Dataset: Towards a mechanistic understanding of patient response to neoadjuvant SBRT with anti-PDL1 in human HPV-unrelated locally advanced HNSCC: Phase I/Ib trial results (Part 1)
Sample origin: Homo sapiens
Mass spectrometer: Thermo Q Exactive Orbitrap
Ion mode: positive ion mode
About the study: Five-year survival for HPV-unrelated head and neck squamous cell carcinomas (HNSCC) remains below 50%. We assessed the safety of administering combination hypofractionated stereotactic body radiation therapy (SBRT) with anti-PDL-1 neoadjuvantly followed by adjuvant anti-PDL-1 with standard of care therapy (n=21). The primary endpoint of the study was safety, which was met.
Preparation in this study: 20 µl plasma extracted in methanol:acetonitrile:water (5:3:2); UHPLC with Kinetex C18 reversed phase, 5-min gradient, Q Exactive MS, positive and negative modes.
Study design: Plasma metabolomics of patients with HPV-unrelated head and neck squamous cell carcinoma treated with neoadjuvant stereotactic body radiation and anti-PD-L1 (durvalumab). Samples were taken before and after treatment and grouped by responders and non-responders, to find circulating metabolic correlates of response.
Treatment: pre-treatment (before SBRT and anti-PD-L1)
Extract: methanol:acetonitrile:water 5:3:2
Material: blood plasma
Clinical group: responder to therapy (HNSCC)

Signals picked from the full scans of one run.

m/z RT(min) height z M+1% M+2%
102.014 1.19 6.3e4 - - -
337.075 1.19 3.6e4 - - -
85.040 1.19 3.1e4 - - -
140.082 1.19 3.1e4 - - -
159.965 1.19 2.6e4 - - -
263.149 1.19 2.5e4 - - -
184.097 1.19 2.4e4 - - -
205.107 1.19 2.3e4 - - -
153.055 1.19 2.3e4 - - -
168.102 1.19 2.3e4 - - -
166.943 1.19 2.2e4 - - -
76.077 1.19 1.9e4 - - -
135.003 1.20 6.8e4 - - -
73.029 1.20 2.3e4 - - -
193.123 1.20 2.3e4 - - -
227.164 1.20 2.2e4 - - -
70.041 1.20 1.8e4 - - -
125.043 1.20 1.8e4 - - -
146.028 1.20 1.7e4 - - -
179.107 1.21 2.4e4 - - -
121.065 1.21 1.7e4 - - -
595.136 1.23 2.0e4 - - -
171.077 1.25 2.1e4 - - -
111.522 1.25 2.2e4 - - -
109.065 1.26 2.3e4 - - -
126.537 1.26 2.3e4 - - -
83.040 1.27 2.2e4 - - -
100.025 1.27 8.0e4 - - -
539.147 1.27 1.8e4 - - -
88.113 1.28 3.1e4 - - -
69.071 1.28 2.9e4 - - -
82.015 1.28 2.7e4 - - -
331.285 1.28 2.0e4 - - -
209.092 1.29 1.2e5 - - -
185.984 1.29 4.6e4 - - -
103.055 1.29 3.8e4 - - -
80.949 1.29 3.3e4 - - -
118.035 1.29 2.4e4 - - -
165.091 1.29 2.4e4 - - -
357.066 1.29 2.3e4 - - -
